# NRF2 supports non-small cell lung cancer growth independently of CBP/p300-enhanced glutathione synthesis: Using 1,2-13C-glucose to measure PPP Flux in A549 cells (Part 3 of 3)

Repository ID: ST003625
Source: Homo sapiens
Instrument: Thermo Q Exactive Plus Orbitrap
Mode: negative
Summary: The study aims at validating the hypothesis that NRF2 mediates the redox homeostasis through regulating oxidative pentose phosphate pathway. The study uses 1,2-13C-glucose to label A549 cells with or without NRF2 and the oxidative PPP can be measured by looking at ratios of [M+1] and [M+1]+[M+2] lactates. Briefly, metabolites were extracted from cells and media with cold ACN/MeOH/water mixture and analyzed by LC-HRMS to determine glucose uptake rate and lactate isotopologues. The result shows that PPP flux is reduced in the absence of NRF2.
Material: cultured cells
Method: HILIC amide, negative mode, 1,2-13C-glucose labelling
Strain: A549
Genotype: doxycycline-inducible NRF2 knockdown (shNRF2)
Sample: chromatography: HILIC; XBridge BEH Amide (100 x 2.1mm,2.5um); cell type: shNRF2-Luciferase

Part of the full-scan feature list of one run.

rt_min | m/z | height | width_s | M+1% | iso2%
4.24 | 458.063 | 3.0e6 | 3 | - | -
4.24 | 376.060 | 2.9e6 | 3 | 20 | -
4.24 | 294.057 | 2.9e6 | 3 | - | -
4.24 | 527.082 | 2.5e6 | 1 | - | -
4.24 | 648.047 | 2.3e6 | 2 | - | -
4.24 | 363.076 | 2.2e6 | 1 | - | -
4.24 | 445.079 | 2.2e6 | 2 | - | -
4.24 | 540.066 | 2.1e6 | 3 | - | -
4.24 | 375.015 | 1.6e6 | 19 | - | -
4.24 | 609.086 | 1.3e6 | 1 | - | -
4.24 | 730.050 | 1.2e6 | 2 | - | -
4.24 | 201.076 | 8.4e5 | 1 | - | -
4.24 | 826.069 | 5.5e5 | 2 | - | -
4.24 | 487.090 | 5.4e5 | 1 | - | -
4.25 | 320.034 | 4.4e6 | 3 | - | -
4.25 | 566.043 | 3.0e6 | 2 | 25 | 16
4.25 | 238.031 | 1.8e6 | 2 | - | -
4.25 | 198.038 | 1.8e6 | 3 | - | -
4.25 | 241.080 | 1.6e6 | 2 | - | -
4.25 | 281.073 | 1.1e6 | 1 | - | -
4.25 | 127.046 | 9.3e5 | 6 | - | -
4.25 | 444.048 | 8.4e5 | 2 | - | -
4.25 | 158.034 | 7.4e5 | 2 | - | -
4.25 | 362.982 | 7.2e5 | 12 | - | -
4.25 | 95.980 | 5.3e5 | 9 | - | -
4.25 | 526.988 | 5.1e5 | 4 | - | -
4.25 | 153.027 | 4.9e5 | 2 | - | -
4.25 | 622.069 | 1.6e6 | 2 | - | -
4.25 | 141.007 | 1.5e6 | 6 | - | -
4.26 | 116.971 | 1.5e6 | 12 | - | -
4.26 | 128.034 | 4.2e5 | 2 | - | -
4.26 | 248.966 | 3.7e5 | 3 | - | -
4.26 | 142.243 | 3.7e5 | 3 | - | -
4.26 | 241.092 | 1.2e6 | 2 | - | -
4.26 | 305.195 | 1.2e6 | 5 | - | -
4.26 | 387.271 | 9.2e5 | 6 | - | -
4.26 | 61.338 | 7.0e5 | 5 | - | -
4.26 | 745.069 | 6.4e5 | 3 | - | -
4.26 | 469.356 | 6.2e5 | 5 | - | -
4.26 | 551.452 | 4.0e5 | 2 | - | -
4.26 | 459.066 | 3.5e5 | 2 | - | -
4.26 | 223.127 | 6.4e5 | 9 | - | -
4.26 | 308.031 | 4.8e5 | 7 | - | -
4.27 | 141.030 | 1.0e6 | 7 | - | -
4.27 | 444.059 | 9.8e5 | 3 | - | -
4.27 | 141.001 | 8.3e5 | 17 | - | -
4.27 | 526.062 | 7.9e5 | 2 | - | -
4.27 | 280.053 | 4.2e5 | 2 | - | -
4.27 | 70.450 | 3.9e5 | 3 | - | -
4.27 | 61.227 | 4.7e6 | 4 | - | -
4.27 | 376.072 | 4.6e6 | 2 | - | -
4.27 | 458.076 | 4.5e6 | 2 | 11 | -
4.27 | 294.068 | 3.3e6 | 2 | - | -
4.27 | 130.061 | 3.3e6 | 2 | - | -
4.27 | 622.082 | 2.4e6 | 2 | - | -
4.27 | 198.049 | 1.9e6 | 2 | - | -
4.27 | 704.080 | 1.2e6 | 3 | - | -
4.27 | 608.065 | 6.8e5 | 2 | - | -
4.28 | 124.000 | 4.0e6 | 8 | - | -
4.28 | 540.080 | 2.2e6 | 2 | - | -
4.28 | 293.012 | 1.1e6 | 14 | - | -
4.28 | 786.083 | 5.3e5 | 4 | - | -
4.28 | 141.008 | 2.8e6 | 7 | - | -
4.28 | 362.056 | 8.3e5 | 2 | - | -
4.28 | 784.030 | 5.0e5 | 5 | - | -
4.28 | 606.008 | 4.9e5 | 4 | - | -
4.29 | 550.616 | 4.3e5 | 6 | - | -
4.29 | 798.045 | 1.3e6 | 17 | - | -
4.29 | 79.450 | 1.1e6 | 4 | - | -
4.30 | 523.001 | 4.4e6 | 14 | - | -
4.30 | 783.027 | 2.1e6 | 11 | - | -
4.30 | 717.044 | 1.8e6 | 14 | - | -
4.30 | 141.003 | 1.3e6 | 4 | - | -
4.30 | 386.781 | 1.1e6 | 7 | - | -
4.30 | 442.002 | 8.6e5 | 7 | - | -
4.30 | 68.781 | 8.0e5 | 7 | - | -
4.30 | 70.450 | 5.6e5 | 2 | - | -
4.30 | 370.012 | 5.4e5 | 11 | - | -
4.30 | 77.893 | 4.7e5 | 14 | - | -
4.30 | 220.119 | 4.0e5 | 1 | - | -
4.30 | 70.338 | 2.7e6 | 20 | - | -
4.30 | 195.050 | 1.6e6 | 5 | - | -
4.30 | 61.226 | 1.4e6 | 16 | - | -
4.30 | 61.338 | 8.5e5 | 4 | - | -
4.30 | 70.337 | 8.2e5 | 14 | - | -
4.30 | 468.702 | 6.7e5 | 7 | - | -
4.30 | 879.045 | 1.2e6 | 15 | - | -
4.31 | 540.067 | 5.1e5 | 2 | - | -
4.31 | 117.258 | 4.7e5 | 20 | - | -
4.31 | 277.996 | 4.5e5 | 4 | - | -
4.31 | 248.999 | 8.4e5 | 2 | - | -
4.31 | 636.044 | 6.5e5 | 4 | - | -
4.31 | 524.004 | 6.4e5 | 12 | - | -
4.31 | 799.047 | 6.3e5 | 2 | - | -
4.31 | 495.008 | 4.8e5 | 2 | - | -
4.32 | 166.995 | 8.0e5 | 2 | - | -
4.32 | 197.057 | 6.7e5 | 10 | - | -
4.32 | 168.988 | 6.0e5 | 9 | - | -
4.32 | 96.757 | 7.1e5 | 21 | - | -
4.33 | 610.070 | 2.0e6 | 3 | 19 | -
